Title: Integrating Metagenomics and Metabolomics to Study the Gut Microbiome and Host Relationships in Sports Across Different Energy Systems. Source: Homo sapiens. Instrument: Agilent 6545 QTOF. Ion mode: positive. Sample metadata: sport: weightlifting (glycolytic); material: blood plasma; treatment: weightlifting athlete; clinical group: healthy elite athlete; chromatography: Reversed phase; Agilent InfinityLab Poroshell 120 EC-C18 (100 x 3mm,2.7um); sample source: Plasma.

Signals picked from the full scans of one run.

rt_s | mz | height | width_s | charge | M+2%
762 | 630.480 | 2.8e4 | 5 | 1 | 12
764 | 586.453 | 2.7e4 | 5 | 1 | 7
766 | 542.427 | 2.8e4 | 5 | 1 | 6
768 | 498.401 | 2.7e4 | 5 | 1 | 7
769 | 454.375 | 1.9e4 | 6 | 1 | -
769 | 339.196 | 1.7e4 | 4 | 1 | -
770 | 430.390 | 5.2e4 | 5 | 1 | 6
770 | 349.296 | 1.3e4 | 5 | 1 | -
770 | 393.321 | 1.1e4 | 6 | 1 | -
770 | 482.325 | 1.0e4 | 4 | 1 | -
770 | 410.348 | 9.8e3 | 6 | 1 | -
772 | 428.374 | 5.6e4 | 5 | 1 | -
772 | 854.584 | 1.0e4 | 8 | 1 | 18
774 | 360.363 | 3.6e4 | 5 | 1 | 5
774 | 810.559 | 2.0e4 | 8 | 1 | 18
775 | 524.374 | 1.1e6 | 5 | 1 | 6
775 | 184.074 | 1.3e5 | 5 | 1 | -
775 | 546.354 | 9.8e4 | 5 | 1 | 6
775 | 1047.737 | 2.4e4 | 3 | 1 | -
775 | 562.327 | 2.1e4 | 5 | 1 | -
775 | 125.000 | 1.2e4 | 5 | - | -
775 | 104.107 | 9.0e3 | 4 | - | -
776 | 766.532 | 2.9e4 | 8 | 1 | 12
779 | 722.506 | 3.6e4 | 8 | 1 | 12
781 | 678.479 | 4.1e4 | 7 | 1 | 11
783 | 634.453 | 4.6e4 | 8 | 1 | 10
783 | 312.363 | 8.4e3 | 7 | 1 | -
784 | 400.379 | 8.8e3 | 5 | 1 | -
785 | 590.427 | 4.0e4 | 7 | 1 | 7
787 | 482.325 | 1.0e5 | 5 | 1 | 4
787 | 341.306 | 1.3e4 | 5 | 1 | -
788 | 547.403 | 1.0e4 | 15 | 1 | -
790 | 804.553 | 2.1e4 | 33 | - | -
790 | 502.375 | 2.1e4 | 8 | 1 | 8
791 | 458.348 | 9.9e3 | 7 | 1 | -
792 | 547.358 | 5.4e4 | 8 | - | -
792 | 546.400 | 3.2e4 | 15 | - | -
793 | 525.378 | 1.3e6 | 6 | 1 | 3
793 | 1047.740 | 1.1e6 | 4 | 1 | 20
793 | 524.492 | 2.7e5 | 4 | - | -
793 | 1069.719 | 8.8e4 | 5 | 1 | 22
793 | 184.074 | 6.6e4 | 7 | 1 | -
793 | 104.107 | 6.0e4 | 7 | 1 | -
793 | 526.422 | 3.2e4 | 6 | - | -
793 | 506.362 | 2.3e4 | 6 | 1 | -
793 | 552.331 | 2.0e4 | 5 | 2 | -
793 | 1058.720 | 1.8e4 | 5 | 2 | -
793 | 814.014 | 1.5e4 | 5 | 2 | -
793 | 1074.195 | 1.3e4 | 4 | 2 | -
793 | 1085.693 | 1.0e4 | 5 | 1 | 38
794 | 626.298 | 9.0e3 | 8 | 1 | 42
794 | 125.000 | 8.2e3 | 5 | - | -
795 | 546.354 | 1.8e5 | 8 | - | -
795 | 562.328 | 4.1e4 | 8 | 1 | -
795 | 548.360 | 1.1e4 | 8 | - | -
797 | 646.279 | 9.3e3 | 6 | 1 | -
798 | 257.190 | 2.3e4 | 4 | 1 | -
811 | 550.388 | 4.6e4 | 5 | 1 | 6
811 | 185.118 | 4.4e4 | 5 | 1 | -
811 | 139.112 | 3.1e4 | 5 | 1 | -
811 | 121.102 | 1.4e4 | 5 | - | -
811 | 309.204 | 1.2e4 | 10 | 1 | 25
816 | 111.117 | 3.2e4 | 5 | 1 | -
816 | 466.330 | 2.4e4 | 5 | 1 | -
816 | 69.070 | 1.2e4 | 5 | - | -
819 | 556.443 | 8.4e3 | 5 | 1 | -
821 | 510.393 | 5.2e4 | 6 | 1 | -
822 | 508.377 | 3.5e4 | 6 | 1 | -
822 | 521.422 | 1.1e4 | 5 | - | -
822 | 512.414 | 9.3e3 | 5 | 1 | -
824 | 98.961 | 1.5e4 | 140 | - | -
824 | 468.390 | 8.7e3 | 5 | 1 | -
825 | 336.327 | 1.7e4 | 6 | 1 | -
832 | 388.395 | 1.3e4 | 4 | 1 | -
833 | 485.290 | 1.6e4 | 5 | 1 | -
834 | 619.492 | 9.9e3 | 20 | 1 | 11
838 | 804.553 | 2.8e4 | 48 | 1 | -
843 | 340.394 | 1.5e4 | 7 | - | -
843 | 538.387 | 1.4e4 | 6 | 1 | -
844 | 485.292 | 1.3e6 | 5 | 1 | 8
844 | 133.101 | 3.5e5 | 4 | 1 | -
844 | 507.273 | 3.3e5 | 6 | 1 | 6
844 | 502.317 | 3.1e5 | 4 | 1 | 6
844 | 523.247 | 2.1e5 | 6 | 1 | 12
844 | 189.112 | 2.0e5 | 4 | 1 | 2
844 | 986.600 | 1.8e5 | 4 | 1 | 22
844 | 337.202 | 1.7e5 | 4 | 1 | 4
844 | 149.096 | 1.7e5 | 4 | 1 | -
844 | 171.102 | 1.3e5 | 4 | 1 | -
844 | 991.555 | 1.1e5 | 4 | 1 | 23
844 | 127.075 | 5.1e4 | 4 | 1 | -
844 | 530.348 | 4.5e4 | 6 | 1 | 7
844 | 104.062 | 4.3e4 | 4 | - | -
844 | 1007.529 | 4.1e4 | 4 | 1 | 28
844 | 153.091 | 4.1e4 | 4 | - | -
844 | 351.181 | 3.0e4 | 4 | 1 | -
844 | 111.081 | 2.9e4 | 4 | 1 | -
844 | 319.191 | 2.3e4 | 4 | 1 | -
844 | 516.333 | 2.2e4 | 6 | 1 | -
844 | 105.070 | 2.0e4 | 5 | 1 | -
844 | 85.065 | 1.9e4 | 4 | - | -
844 | 467.280 | 1.6e4 | 4 | 1 | -
844 | 147.080 | 1.5e4 | 4 | - | -
844 | 586.375 | 1.3e4 | 4 | 1 | -
844 | 118.086 | 1.3e4 | 76 | - | -
844 | 103.054 | 1.2e4 | 5 | - | -
844 | 125.096 | 1.1e4 | 4 | - | -
844 | 129.091 | 1.1e4 | 4 | - | -
844 | 487.340 | 1.0e4 | 6 | 1 | -
844 | 109.065 | 1.0e4 | 4 | - | -
844 | 107.086 | 8.7e3 | 4 | - | -
846 | 223.064 | 1.1e4 | 4 | - | -
848 | 507.366 | 1.1e4 | 4 | - | -
849 | 481.351 | 1.8e4 | 4 | - | -
849 | 281.248 | 1.2e4 | 5 | - | -
852 | 223.064 | 1.6e4 | 5 | 1 | -
852 | 281.052 | 9.6e3 | 5 | - | -
852 | 407.353 | 8.3e3 | 4 | - | -
852 | 389.342 | 8.2e3 | 4 | - | -
853 | 352.322 | 1.7e4 | 6 | 1 | -
853 | 297.083 | 8.4e3 | 4 | 1 | -
858 | 507.366 | 1.2e4 | 5 | 1 | -
859 | 427.304 | 1.6e4 | 5 | 1 | -
863 | 75.946 | 1.2e4 | 151 | - | -
867 | 149.023 | 5.0e4 | 5 | 1 | -
867 | 398.233 | 4.4e4 | 5 | 1 | -
867 | 420.215 | 9.0e3 | 4 | - | -
870 | 509.382 | 1.9e4 | 4 | 1 | -
871 | 256.264 | 1.1e4 | 5 | - | -
878 | 675.545 | 1.2e5 | 36 | 1 | -
878 | 572.453 | 1.4e4 | 5 | 1 | 18
878 | 628.465 | 8.4e3 | 5 | 1 | -
880 | 311.165 | 2.8e4 | 5 | 1 | -
882 | 584.437 | 9.1e3 | 5 | 1 | -
883 | 697.527 | 2.1e4 | 20 | 1 | 11
884 | 782.572 | 4.8e5 | 81 | 1 | -
884 | 732.555 | 4.5e4 | 74 | 1 | -
884 | 754.539 | 2.1e4 | 65 | 1 | -
887 | 540.411 | 9.0e3 | 5 | 1 | -
888 | 313.275 | 1.8e4 | 5 | 1 | -
888 | 310.311 | 8.8e3 | 6 | - | -
891 | 509.382 | 1.3e4 | 4 | - | -
892 | 368.426 | 1.1e5 | 6 | 1 | 4
892 | 496.385 | 1.1e4 | 5 | 1 | -
893 | 282.280 | 1.3e4 | 4 | - | -
894 | 552.404 | 2.5e4 | 6 | 1 | -
894 | 269.227 | 9.8e3 | 5 | - | -
897 | 452.359 | 8.9e3 | 5 | 1 | -
900 | 757.621 | 9.6e3 | 106 | - | -
904 | 95.086 | 1.2e4 | 6 | - | -
905 | 313.274 | 6.9e4 | 4 | 1 | -
905 | 239.237 | 3.3e4 | 5 | 1 | -
905 | 353.267 | 2.3e4 | 4 | - | -
905 | 257.248 | 1.7e4 | 5 | - | -
905 | 109.101 | 1.4e4 | 7 | - | -
905 | 691.531 | 1.2e4 | 4 | 1 | -
905 | 331.284 | 1.1e4 | 4 | - | -
905 | 123.117 | 9.3e3 | 5 | - | -
905 | 57.070 | 8.4e3 | 6 | - | -
906 | 376.320 | 1.3e4 | 4 | - | -
906 | 336.327 | 9.6e3 | 11 | 1 | -
907 | 619.492 | 8.6e3 | 12 | 1 | -
908 | 804.553 | 9.3e4 | 6 | 1 | -
908 | 725.558 | 6.6e4 | 18 | 1 | 12
908 | 828.553 | 6.4e4 | 7 | 1 | -
908 | 830.568 | 5.6e4 | 7 | 1 | -
908 | 756.555 | 5.2e4 | 62 | 1 | -
908 | 832.583 | 3.8e4 | 7 | 1 | -
908 | 337.168 | 2.0e4 | 4 | 1 | 40
908 | 778.538 | 1.2e4 | 6 | 1 | -
908 | 816.590 | 1.1e4 | 7 | 1 | -
908 | 820.527 | 1.0e4 | 9 | 1 | -
908 | 856.585 | 9.3e3 | 23 | 1 | -
908 | 764.560 | 9.0e3 | 41 | 1 | -
908 | 788.559 | 9.0e3 | 6 | 1 | -
909 | 808.586 | 2.8e5 | 83 | 1 | -
909 | 834.601 | 4.8e4 | 85 | 1 | -
909 | 806.629 | 3.9e4 | 6 | - | -
909 | 734.570 | 1.6e4 | 141 | - | -
910 | 731.607 | 2.5e4 | 127 | 1 | 22
920 | 703.577 | 5.4e5 | 46 | 1 | 10
923 | 512.469 | 9.7e3 | 5 | - | -
924 | 184.074 | 5.0e4 | 89 | - | -
924 | 538.484 | 9.3e3 | 4 | - | -
925 | 701.561 | 3.4e5 | 26 | 1 | -
925 | 723.543 | 2.3e4 | 25 | 1 | -
925 | 540.448 | 1.0e4 | 5 | 1 | -
928 | 806.572 | 3.9e5 | 99 | - | -
928 | 787.661 | 1.0e4 | 13 | - | -
931 | 371.101 | 1.6e4 | 4 | - | -
931 | 223.064 | 8.2e3 | 5 | - | -
932 | 807.575 | 2.0e5 | 99 | - | -
935 | 860.498 | 8.4e3 | 54 | - | -
936 | 371.102 | 1.5e4 | 5 | - | -
937 | 806.631 | 4.2e4 | 28 | - | -
938 | 521.421 | 9.8e3 | 7 | - | -
945 | 703.633 | 3.3e4 | 13 | - | -
949 | 469.390 | 4.6e4 | 4 | 1 | -
949 | 433.369 | 1.1e4 | 4 | 1 | -
949 | 491.372 | 8.4e3 | 4 | - | -
953 | 321.316 | 1.2e4 | 10 | 1 | -
953 | 503.411 | 1.1e4 | 6 | 1 | -
954 | 521.421 | 4.6e4 | 9 | 1 | -
954 | 792.591 | 3.6e4 | 206 | - | -
954 | 561.413 | 1.2e4 | 8 | 1 | -
955 | 780.554 | 5.5e5 | 6 | 1 | -
955 | 796.586 | 2.6e4 | 38 | - | -
955 | 354.194 | 8.3e3 | 4 | - | -
956 | 406.330 | 4.1e4 | 8 | 1 | 6
956 | 796.618 | 2.5e4 | 90 | - | -
956 | 339.381 | 9.8e3 | 5 | - | -
957 | 338.343 | 4.6e5 | 9 | 1 | 3
957 | 384.348 | 1.1e4 | 8 | 1 | -
960 | 563.429 | 1.8e4 | 4 | 1 | -
960 | 281.248 | 1.6e4 | 5 | - | -
962 | 696.652 | 9.2e3 | 25 | 1 | -
963 | 744.556 | 2.3e4 | 58 | - | -
965 | 469.389 | 1.2e4 | 5 | 1 | -
966 | 759.577 | 1.2e6 | 113 | - | -
966 | 750.545 | 9.8e3 | 101 | - | -
967 | 758.672 | 1.9e5 | 67 | - | -
967 | 810.602 | 1.8e5 | 143 | 1 | 28
967 | 772.588 | 2.4e4 | 144 | - | -
967 | 577.484 | 1.6e4 | 6 | 1 | -
967 | 814.573 | 8.8e3 | 5 | 1 | -
968 | 780.554 | 7.0e5 | 5 | 1 | -
968 | 832.586 | 6.7e4 | 33 | 1 | -
968 | 796.527 | 6.7e4 | 9 | 1 | -
968 | 828.553 | 4.9e4 | 5 | - | -
968 | 830.567 | 3.0e4 | 6 | 1 | -
968 | 805.557 | 1.9e4 | 6 | - | -
968 | 793.595 | 1.9e4 | 203 | - | -
968 | 752.522 | 1.2e4 | 8 | 1 | -
968 | 339.183 | 1.1e4 | 5 | - | -
968 | 822.542 | 1.1e4 | 14 | 1 | -
968 | 727.575 | 9.4e3 | 48 | - | -
968 | 854.571 | 9.1e3 | 7 | 1 | -
969 | 758.576 | 1.5e6 | 171 | - | -
969 | 760.586 | 8.5e5 | 125 | - | -
969 | 785.650 | 2.9e4 | 109 | - | -
969 | 809.650 | 1.3e4 | 137 | - | -
969 | 797.590 | 1.3e4 | 61 | 1 | -
969 | 745.559 | 1.2e4 | 55 | - | -
970 | 773.591 | 1.1e4 | 146 | - | -
971 | 772.619 | 9.7e3 | 20 | - | -
974 | 281.248 | 2.1e4 | 4 | 1 | -
974 | 563.429 | 1.3e4 | 4 | 1 | -
974 | 623.453 | 1.2e4 | 5 | 2 | -
974 | 812.670 | 1.2e4 | 189 | - | -
975 | 730.540 | 5.6e4 | 42 | 1 | -
975 | 813.620 | 2.1e4 | 170 | - | -
975 | 796.586 | 1.9e4 | 14 | - | -
975 | 310.311 | 1.8e4 | 5 | 1 | -
975 | 419.316 | 1.0e4 | 45 | - | -
976 | 518.369 | 1.2e4 | 4 | 1 | -
976 | 381.300 | 9.7e3 | 4 | - | -
977 | 601.441 | 2.0e4 | 5 | 2 | -
978 | 810.657 | 2.4e4 | 12 | - | -
979 | 760.650 | 8.2e4 | 160 | 1 | -
979 | 575.469 | 8.1e3 | 7 | - | -
980 | 579.428 | 2.2e4 | 5 | 2 | -
983 | 557.414 | 2.2e4 | 5 | 2 | -
983 | 811.666 | 2.0e4 | 158 | - | -
985 | 746.604 | 1.1e4 | 164 | - | -
986 | 535.401 | 1.9e4 | 5 | 2 | -
986 | 494.567 | 1.5e4 | 5 | 1 | -
989 | 612.165 | 1.2e4 | 9 | 1 | 48
989 | 513.388 | 1.1e4 | 5 | 2 | -
990 | 640.589 | 4.1e4 | 5 | 1 | 9
990 | 336.327 | 1.4e4 | 5 | 1 | -
990 | 647.513 | 1.1e4 | 12 | 1 | -
991 | 341.306 | 1.4e4 | 5 | - | -
991 | 406.330 | 1.2e4 | 5 | - | -
992 | 577.483 | 1.0e4 | 6 | - | -
993 | 761.590 | 3.2e5 | 117 | 1 | 5
993 | 666.606 | 1.4e4 | 7 | 1 | -
993 | 836.616 | 1.4e4 | 202 | - | -
994 | 340.358 | 1.1e4 | 8 | 1 | -
994 | 610.579 | 1.0e4 | 6 | 1 | -
995 | 746.571 | 1.5e4 | 92 | - | -
995 | 563.430 | 9.0e3 | 5 | 1 | 18
996 | 484.343 | 9.9e3 | 4 | 1 | -
997 | 531.409 | 2.0e4 | 12 | 1 | -
997 | 628.196 | 1.7e4 | 4 | - | -
997 | 416.354 | 1.3e4 | 4 | 1 | -
997 | 876.663 | 8.5e3 | 6 | 1 | -
1000 | 366.374 | 1.7e4 | 7 | 1 | -
1000 | 832.633 | 1.4e4 | 7 | 1 | -
1002 | 729.592 | 5.4e4 | 54 | 1 | -
1002 | 371.102 | 1.2e4 | 9 | 1 | 22
1002 | 629.196 | 8.7e3 | 4 | - | -
1003 | 788.612 | 8.0e4 | 127 | 1 | -
1008 | 769.595 | 9.6e4 | 91 | - | -
1008 | 700.558 | 1.5e4 | 4 | - | -
1009 | 568.429 | 2.9e4 | 5 | 1 | -
1011 | 656.532 | 1.6e4 | 5 | 1 | -
1012 | 332.332 | 1.3e4 | 138 | - | -
1013 | 768.592 | 2.0e5 | 92 | - | -
1013 | 612.506 | 2.1e4 | 5 | 1 | -
1013 | 814.627 | 1.0e4 | 117 | 1 | 25
1014 | 407.389 | 1.1e4 | 4 | - | -
1015 | 770.601 | 3.5e4 | 102 | 1 | -
1015 | 568.479 | 2.0e4 | 5 | 1 | -
1015 | 764.543 | 1.8e4 | 31 | 1 | -
1015 | 772.619 | 9.0e3 | 62 | - | -
1015 | 591.459 | 8.9e3 | 11 | 1 | -
1016 | 757.559 | 4.7e4 | 45 | - | -
1017 | 787.606 | 2.3e5 | 117 | - | -
1017 | 664.459 | 1.0e5 | 27 | 1 | -
1017 | 524.453 | 1.8e4 | 5 | 1 | -
1017 | 366.374 | 1.1e4 | 8 | 1 | -
1018 | 726.571 | 8.2e3 | 5 | - | -
1019 | 298.348 | 2.4e4 | 177 | - | -
1019 | 880.479 | 1.9e4 | 119 | 1 | -
1019 | 480.427 | 1.8e4 | 4 | 1 | -
1019 | 593.478 | 9.9e3 | 13 | 1 | -
1020 | 756.556 | 1.0e5 | 46 | - | -
1020 | 522.599 | 2.1e4 | 8 | 1 | -
1020 | 575.468 | 1.2e4 | 9 | 1 | -
1020 | 419.374 | 1.1e4 | 6 | - | -
1020 | 615.461 | 1.0e4 | 6 | 1 | -
1020 | 375.348 | 9.1e3 | 6 | 1 | -
1020 | 685.437 | 8.6e3 | 21 | 1 | -
1020 | 436.401 | 8.1e3 | 8 | - | -
1021 | 682.547 | 1.0e4 | 5 | 1 | -
1021 | 708.513 | 9.9e3 | 22 | - | -
1022 | 673.530 | 1.8e4 | 20 | 1 | -
1023 | 663.455 | 2.3e5 | 27 | - | -
1023 | 680.482 | 2.9e4 | 26 | 1 | -
1023 | 121.051 | 2.1e4 | 261 | - | -
1023 | 270.316 | 1.3e4 | 137 | - | -
1023 | 638.521 | 1.2e4 | 5 | 1 | -
1024 | 520.437 | 5.9e4 | 15 | 1 | 9
1024 | 617.476 | 5.2e4 | 9 | 1 | -
1024 | 595.495 | 4.6e4 | 6 | 1 | 12
1024 | 577.484 | 4.5e4 | 8 | 1 | -
1024 | 566.413 | 2.1e4 | 5 | 1 | 14
1024 | 862.627 | 1.2e4 | 7 | 1 | 16
1024 | 634.454 | 9.8e3 | 84 | - | -
1024 | 559.473 | 9.2e3 | 10 | 1 | -
1025 | 594.495 | 1.5e4 | 5 | - | -
1026 | 584.264 | 4.4e5 | 5 | - | -
1026 | 585.270 | 3.4e5 | 5 | 1 | 5
1026 | 299.140 | 3.0e5 | 5 | 1 | 3
1026 | 581.240 | 5.4e4 | 5 | 1 | -
1026 | 283.108 | 4.4e4 | 5 | 1 | -
1026 | 583.255 | 2.4e4 | 5 | - | -
1026 | 286.132 | 2.3e4 | 6 | - | -
1026 | 1042.687 | 2.1e4 | 5 | 1 | -
1026 | 279.233 | 1.2e4 | 12 | 1 | -
1026 | 603.221 | 1.2e4 | 5 | 1 | -
1026 | 295.108 | 8.6e3 | 4 | - | -
1026 | 241.097 | 8.3e3 | 4 | - | -
1027 | 668.620 | 6.0e4 | 7 | 1 | 12
1027 | 607.252 | 1.7e4 | 5 | 1 | -
1027 | 550.469 | 1.4e4 | 5 | 1 | -
1028 | 610.185 | 5.3e4 | 19 | 1 | 46
1029 | 506.442 | 1.3e4 | 5 | 1 | -
1030 | 818.607 | 1.9e4 | 90 | 1 | -
1030 | 789.562 | 1.1e4 | 8 | - | -
1031 | 766.576 | 1.4e5 | 86 | 1 | -
1031 | 790.574 | 2.9e4 | 7 | 1 | -
1031 | 778.539 | 1.8e4 | 34 | 1 | -
1031 | 816.591 | 1.4e4 | 12 | 1 | -
1031 | 802.538 | 1.3e4 | 7 | 1 | -
1031 | 828.553 | 1.2e4 | 7 | 1 | -
1031 | 694.635 | 9.9e3 | 10 | 1 | -
1031 | 790.619 | 9.1e3 | 117 | - | -
1031 | 820.618 | 8.3e3 | 134 | - | -
1031 | 824.557 | 8.2e3 | 49 | - | -
1032 | 786.603 | 5.3e5 | 116 | - | -
1032 | 758.654 | 1.1e5 | 10 | - | -
1032 | 742.576 | 5.2e4 | 88 | 1 | -
1032 | 689.561 | 4.3e4 | 39 | 1 | -
1032 | 638.610 | 1.7e4 | 8 | 1 | 12
1032 | 519.403 | 1.3e4 | 4 | - | -
1032 | 807.634 | 9.3e3 | 8 | - | -
1033 | 304.301 | 2.1e4 | 157 | - | -
1039 | 854.574 | 9.5e3 | 23 | - | -
1040 | 776.234 | 1.1e4 | 5 | 1 | 58
1041 | 149.024 | 1.9e5 | 5 | 1 | -
1041 | 121.028 | 1.8e4 | 4 | - | -
1041 | 391.285 | 1.5e4 | 4 | 1 | -
1041 | 413.267 | 1.0e4 | 4 | - | -
1041 | 167.034 | 8.8e3 | 5 | - | -
1044 | 473.320 | 1.2e4 | 4 | - | -
1046 | 547.521 | 1.3e4 | 8 | 1 | -
1047 | 882.491 | 1.0e4 | 104 | - | -
1049 | 772.620 | 8.7e3 | 7 | - | -
1052 | 338.344 | 1.2e6 | 5 | 1 | 4
1052 | 776.234 | 1.8e5 | 6 | 1 | 56
1052 | 675.679 | 8.6e4 | 4 | 1 | 13
1052 | 321.316 | 4.3e4 | 5 | 1 | -
1052 | 371.102 | 2.9e4 | 6 | 1 | 21
1052 | 445.121 | 1.8e4 | 6 | 1 | 25
1052 | 355.070 | 1.4e4 | 7 | 1 | 24
1052 | 303.305 | 9.7e3 | 5 | - | -
1052 | 254.248 | 9.1e3 | 5 | - | -
1052 | 114.091 | 8.6e3 | 5 | - | -
1053 | 339.382 | 2.4e4 | 7 | - | -
